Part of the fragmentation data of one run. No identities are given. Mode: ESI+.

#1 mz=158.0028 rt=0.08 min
146.9612 ... 3
135.9453 ... 4
128.9506 ... 7
125.0025 ... 100
106.9919 ... 51
97.0076 ... 43
78.9971 ... 11
55.9348 ... 6

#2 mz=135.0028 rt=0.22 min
133.0171 ... 5
131.9744 ... 3
128.0191 ... 4
125.9861 ... 3
125.0026 ... 6
120.9808 ... 10
120.0256 ... 4
113.9636 ... 7
111.0202 ... 13
106.0280 ... 3
102.9702 ... 21
102.0150 ... 7
97.9912 ... 4
97.0227 ... 9
97.0076 ... 16
92.9495 ... 6
90.0149 ... 4
86.0964 ... 3
84.9598 ... 100
72.9373 ... 5
57.0340 ... 4
56.9652 ... 26

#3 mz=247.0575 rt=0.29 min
247.0576 ... 28
237.0307 ... 7
234.0004 ... 10
232.9991 ... 53
228.1235 ... 3
224.9322 ... 5
222.9794 ... 11
219.9847 ... 19
219.0158 ... 11
218.9837 ... 100
214.9887 ... 9
210.9518 ... 15
209.9556 ... 10
208.9547 ... 10
205.0042 ... 5
200.9728 ... 15
200.1280 ... 6
195.0363 ... 3
192.9863 ... 5
191.9891 ... 3
190.9886 ... 16
189.0093 ... 17
162.9938 ... 17
161.0294 ... 7
143.0188 ... 4
134.0187 ... 6
133.0345 ... 3
132.0766 ... 4
86.0965 ... 6
84.9596 ... 4
84.0806 ... 3
72.0809 ... 3

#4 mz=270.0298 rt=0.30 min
266.0264 ... 3
265.0256 ... 21
260.9610 ... 9
259.9642 ... 11
258.9632 ... 4
256.0150 ... 4
248.0160 ... 7
247.0147 ... 43
241.9539 ... 3
237.0305 ... 6
234.0002 ... 14
232.9991 ... 100
229.0039 ... 4
222.9795 ... 7
219.0198 ... 12
218.9850 ... 3
214.9884 ... 15
205.0044 ... 8
192.9861 ... 7
190.9886 ... 4
189.0093 ... 16
162.9937 ... 14

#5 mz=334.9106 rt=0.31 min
317.0208 ... 3
306.0698 ... 5
298.0091 ... 3
289.0250 ... 11
281.1494 ... 3
279.0211 ... 5
275.0051 ... 4
271.0141 ... 7
261.0083 ... 6
260.0150 ... 5
259.0150 ... 8
257.0185 ... 3
249.0125 ... 4
248.0145 ... 4
247.0155 ... 22
243.0014 ... 9
242.0054 ... 5
241.0042 ... 28
234.9975 ... 3
232.9986 ... 9
231.0017 ... 13
230.0057 ... 13
229.0044 ... 100
228.0902 ... 6
220.9816 ... 5
219.9853 ... 5
218.9838 ... 12
214.9888 ... 9
214.0921 ... 4
210.9934 ... 7
205.0041 ... 3
190.9888 ... 5
162.9934 ... 4
90.9767 ... 5
86.0965 ... 5
84.9596 ... 4

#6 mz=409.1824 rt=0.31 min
409.1832 ... 100
387.0272 ... 3
386.9598 ... 8
386.0260 ... 14
335.0292 ... 3
310.9365 ... 2
303.0397 ... 7
290.0576 ... 14
289.0247 ... 14
273.0296 ... 7
272.9781 ... 10
272.0468 ... 9
271.0158 ... 3
262.0316 ... 5
261.0310 ... 27
260.9592 ... 2
259.0141 ... 8
258.9637 ... 3
257.0357 ... 8
254.9680 ... 3
248.0153 ... 3
247.0149 ... 11
243.0189 ... 12
242.0042 ... 3
241.0031 ... 9
240.9508 ... 3
234.9616 ... 4
233.0009 ... 4
230.0053 ... 12
229.0046 ... 39
218.9845 ... 12
200.9733 ... 3
190.9880 ... 8
175.0438 ... 3
86.0961 ... 3
84.9595 ... 3

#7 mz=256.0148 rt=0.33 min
241.9991 ... 4
234.0003 ... 8
232.9991 ... 51
219.9846 ... 14
218.9836 ... 100
214.9886 ... 7
205.0043 ... 4
200.9728 ... 14
190.9885 ... 11

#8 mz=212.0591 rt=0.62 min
209.9868 ... 3
207.0539 ... 36
203.0228 ... 6
195.1243 ... 3
194.1169 ... 5
189.0434 ... 100
189.0083 ... 4
171.0328 ... 40
161.9579 ... 4
139.0514 ... 12
133.0857 ... 3
89.0597 ... 8
86.0964 ... 3
84.9597 ... 6
70.0655 ... 4
69.0701 ... 3
56.9652 ... 19

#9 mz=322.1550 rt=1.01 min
304.1442 ... 32
303.1406 ... 100
277.0953 ... 6
263.1356 ... 10
159.0278 ... 4

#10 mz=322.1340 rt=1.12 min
322.1370 ... 25
304.1444 ... 27
303.1406 ... 100
277.0952 ... 10
263.1358 ... 11
251.0803 ... 4
233.0700 ... 7
230.0703 ... 4
207.0540 ... 7
163.0275 ... 5
159.0278 ... 11

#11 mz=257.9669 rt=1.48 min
257.9676 ... 11
252.9624 ... 6
248.9402 ... 10
235.9511 ... 5
234.9517 ... 100
230.9301 ... 4
217.0384 ... 6
216.9525 ... 3
84.9598 ... 6

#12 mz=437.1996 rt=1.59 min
396.8822 ... 28
378.8715 ... 100
368.8870 ... 46
360.8635 ... 9
350.8755 ... 10
305.1570 ... 78
279.1801 ... 5
199.1689 ... 11
140.8265 ... 4
96.0827 ... 5
66.0421 ... 4

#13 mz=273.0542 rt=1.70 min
256.9549 ... 10
250.9386 ... 49
250.0386 ... 9
248.9405 ... 4
247.9494 ... 10
246.0370 ... 4
245.0332 ... 65
232.9282 ... 100
227.0228 ... 74
222.9431 ... 10
214.9175 ... 15
210.9207 ... 3
209.0120 ... 3
204.9334 ... 24
203.0224 ... 7
201.0435 ... 29
194.9487 ... 4
192.9111 ... 8
186.9226 ... 8
185.0117 ... 8
183.0330 ... 32
176.9386 ... 14
174.8998 ... 4
165.0224 ... 6
158.9276 ... 14
157.0170 ... 5
127.0385 ... 8
102.9702 ... 4
84.9597 ... 28
56.9652 ... 23

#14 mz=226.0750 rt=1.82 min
221.0700 ... 24
208.9438 ... 20
208.0970 ... 5
207.9858 ... 8
203.9386 ... 23
203.0592 ... 44
203.0232 ... 10
200.9470 ... 4
193.9462 ... 3
191.9417 ... 3
185.9278 ... 11
185.0485 ... 6
185.0129 ... 4
184.9694 ... 100
180.1016 ... 8
175.0282 ... 9
174.9852 ... 10
167.1071 ... 4
161.0649 ... 15
157.0173 ... 10
90.9768 ... 20
86.0964 ... 6
84.9598 ... 11
56.9653 ... 26

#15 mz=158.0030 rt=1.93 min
146.9614 ... 3
140.1070 ... 4
128.9507 ... 6
125.0026 ... 100
112.0757 ... 3
106.9920 ... 45
98.0964 ... 4
97.1012 ... 3
97.0648 ... 13
97.0076 ... 42
78.9972 ... 8
69.0702 ... 5
55.9349 ... 5

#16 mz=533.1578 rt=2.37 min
533.1586 ... 100
494.7411 ... 2
454.2080 ... 3
453.2036 ... 33
437.2360 ... 64
409.1758 ... 11
365.1490 ... 4
321.1234 ... 4
303.1114 ... 7
277.0961 ... 25
259.0851 ... 3
251.0802 ... 20
233.0695 ... 39
211.7704 ... 2
207.0538 ... 16
189.0439 ... 11
163.0284 ... 7
145.0175 ... 2
101.0592 ... 2

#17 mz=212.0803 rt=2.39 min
212.0804 ... 53
207.0542 ... 3
190.0672 ... 8
183.0778 ... 100
181.0621 ... 4
174.0725 ... 12
168.0544 ... 5
163.0278 ... 3
161.0647 ... 74
160.0456 ... 4
159.0489 ... 4
152.0594 ... 14
147.0378 ... 3
146.0411 ... 7
139.0515 ... 46
138.0325 ... 9
126.0437 ... 10
117.0384 ... 4
71.0494 ... 4
56.9652 ... 3

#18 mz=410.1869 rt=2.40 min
410.1868 ... 100
366.1534 ... 2
365.1482 ... 4
351.1885 ... 4
321.1196 ... 2
303.1109 ... 1
278.0991 ... 1
277.0955 ... 7
259.0852 ... 2
251.0803 ... 6
234.0736 ... 2
233.0704 ... 11
207.0558 ... 7
193.0651 ... 5
189.0434 ... 4
163.0279 ... 5
149.0390 ... 1
123.0232 ... 2

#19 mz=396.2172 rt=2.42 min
396.2185 ... 100
308.1356 ... 2
307.1323 ... 7
263.1068 ... 8
234.1125 ... 3
220.0844 ... 3
219.0808 ... 16
194.0683 ... 9
193.0650 ... 73
167.0492 ... 2
149.0389 ... 18
147.0232 ... 11
137.0388 ... 7
131.0282 ... 4
123.0231 ... 18
121.0076 ... 10

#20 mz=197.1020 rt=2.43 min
197.1020 ... 48
193.0647 ... 6
191.0764 ... 15
179.9903 ... 5
176.0882 ... 4
175.0890 ... 55
174.9849 ... 100
173.0661 ... 4
166.0837 ... 5
165.0610 ... 4
156.9744 ... 9
153.0760 ... 30
147.0502 ... 13
144.0706 ... 16
131.0628 ... 38
109.0498 ... 5
103.0240 ... 7
89.0597 ... 18
84.9597 ... 3

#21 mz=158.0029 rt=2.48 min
125.0025 ... 100
106.9919 ... 46
97.0076 ... 43
78.9972 ... 8

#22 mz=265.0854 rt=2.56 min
261.0838 ... 5
260.0804 ... 100
243.0731 ... 5
242.0700 ... 95
224.0586 ... 5
218.0701 ... 16
200.0594 ... 100
182.0489 ... 38
135.0027 ... 9
89.0597 ... 3
56.9651 ... 5

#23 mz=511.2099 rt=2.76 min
511.2098 ... 100
485.3022 ... 1
453.2051 ... 3
452.2159 ... 1
409.1758 ... 7
379.1636 ... 1
365.1484 ... 2
321.1221 ... 2
303.1111 ... 1
291.1098 ... 1
277.0950 ... 6
267.1198 ... 2
259.0846 ... 2
251.0801 ... 8
247.0856 ... 2
233.0697 ... 15
221.0701 ... 2
213.1234 ... 1
207.0543 ... 13
203.0590 ... 1
189.0434 ... 5
181.0383 ... 2
177.0439 ... 2
163.0278 ... 8
145.0175 ... 1
133.0176 ... 1
119.0018 ... 2
56.9654 ... 1

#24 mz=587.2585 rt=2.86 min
542.2571 ... 10
541.2532 ... 100
497.2270 ... 9
453.2016 ... 4
409.1741 ... 4
391.1633 ... 3
365.1493 ... 6
347.1379 ... 8
321.1219 ... 17
303.1109 ... 9
277.0954 ... 51
259.0851 ... 6
251.0801 ... 29
233.0697 ... 58
207.0541 ... 34
189.0433 ... 17
163.0278 ... 19
145.0173 ... 4
119.0017 ... 3

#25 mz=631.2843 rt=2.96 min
586.2833 ... 12
585.2798 ... 100
541.2536 ... 10
497.2280 ... 4
409.1748 ... 6
391.1636 ... 7
365.1485 ... 10
347.1381 ... 8
321.1219 ... 23
303.1110 ... 10
277.0955 ... 60
259.0851 ... 10
251.0801 ... 40
234.0735 ... 3
233.0697 ... 81
207.0541 ... 53
189.0434 ... 24
181.0385 ... 5
163.0278 ... 27
145.0171 ... 7
119.0015 ... 5
100.9909 ... 4

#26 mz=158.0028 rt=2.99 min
125.0025 ... 100
106.9919 ... 44
97.0076 ... 42
78.9972 ... 9

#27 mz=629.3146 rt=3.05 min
629.3154 ... 100
571.3199 ... 1
570.3214 ... 2
485.3023 ... 2
277.0962 ... 1
251.0805 ... 1
233.0695 ... 2
207.0542 ... 1

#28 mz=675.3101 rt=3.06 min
630.3120 ... 11
629.3063 ... 89
585.2787 ... 8
541.2543 ... 3
479.2174 ... 4
435.1893 ... 5
409.1746 ... 7
391.1641 ... 9
365.1493 ... 16
347.1376 ... 5
321.1221 ... 22
303.1109 ... 10
277.0956 ... 73
259.0845 ... 11
251.0802 ... 48
234.0737 ... 4
233.0697 ... 100
231.0535 ... 5
207.0541 ... 64
189.0434 ... 34
181.0381 ... 8
163.0278 ... 40
145.0171 ... 6
119.0015 ... 7
56.9653 ... 4

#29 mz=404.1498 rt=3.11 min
382.1366 ... 7
381.1339 ... 91
364.1278 ... 3
363.1240 ... 38
348.1604 ... 14
345.1127 ... 13
256.0491 ... 51
239.0424 ... 5
238.0387 ... 100
220.0278 ... 11
210.0436 ... 3
89.0597 ... 6

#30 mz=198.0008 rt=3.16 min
198.0009 ... 35
179.9902 ... 4
176.0132 ... 4
175.0267 ... 4
174.9850 ... 100
158.0029 ... 7
156.9743 ... 8
125.0026 ... 17
106.9920 ... 8
84.9598 ... 4

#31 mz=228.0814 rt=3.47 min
228.0814 ... 4
224.0792 ... 5
223.0759 ... 100
205.0652 ... 36
195.0808 ... 17
179.0860 ... 4
177.0701 ... 5
99.0804 ... 12
81.0701 ... 3
71.0858 ... 5
69.0702 ... 5

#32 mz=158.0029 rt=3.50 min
125.0025 ... 100
106.9919 ... 44
97.0076 ... 42
78.9972 ... 8

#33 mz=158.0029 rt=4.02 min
125.0024 ... 100
106.9919 ... 42
97.0075 ... 42
78.9971 ... 8

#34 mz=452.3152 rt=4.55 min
452.3163 ... 100
434.3070 ... 2
156.0766 ... 1
145.1011 ... 1
141.0656 ... 1
133.1011 ... 1
119.0854 ... 1
110.0712 ... 2
109.1012 ... 1
107.0853 ... 1
95.0853 ... 1
93.0697 ... 1
89.0597 ... 1
85.0648 ... 1
81.0700 ... 1

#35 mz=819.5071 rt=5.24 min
819.5078 ... 14
624.3709 ... 8
466.2567 ... 12
465.2528 ... 100
448.2449 ... 10
447.2997 ... 3
447.2416 ... 70
429.2325 ... 18
89.0597 ... 4
81.0338 ... 6

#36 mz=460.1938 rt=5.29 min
414.1620 ... 17
409.1567 ... 11
396.1514 ... 5
392.1494 ... 9
391.1463 ... 100
373.1354 ... 17

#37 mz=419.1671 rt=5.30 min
414.1621 ... 5
409.1567 ... 12
392.1494 ... 8
391.1462 ... 100
373.1355 ... 36
337.1120 ... 4
171.1379 ... 9

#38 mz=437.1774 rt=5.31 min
432.1745 ... 6
414.1635 ... 15
409.1576 ... 11
396.1503 ... 5
392.1500 ... 9
391.1465 ... 100
373.1356 ... 16
337.1122 ... 3
171.1379 ... 8

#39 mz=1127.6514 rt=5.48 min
739.3921 ... 7
463.2370 ... 4
446.2293 ... 8
445.2262 ... 100
428.2206 ... 3
427.2156 ... 40
411.2507 ... 52
409.2069 ... 4

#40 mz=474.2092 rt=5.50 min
428.1777 ... 14
423.1724 ... 10
410.1669 ... 5
406.1653 ... 9
405.1620 ... 100
387.1512 ... 24
351.1276 ... 4

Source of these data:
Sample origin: Homo sapiens
Mass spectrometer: Q Exactive
Study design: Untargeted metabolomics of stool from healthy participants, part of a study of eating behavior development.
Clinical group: healthy
Material: stool
Extract: ethanol-water (9:1)
Method: C18 RP-UHPLC, Q Exactive, positive mode
Data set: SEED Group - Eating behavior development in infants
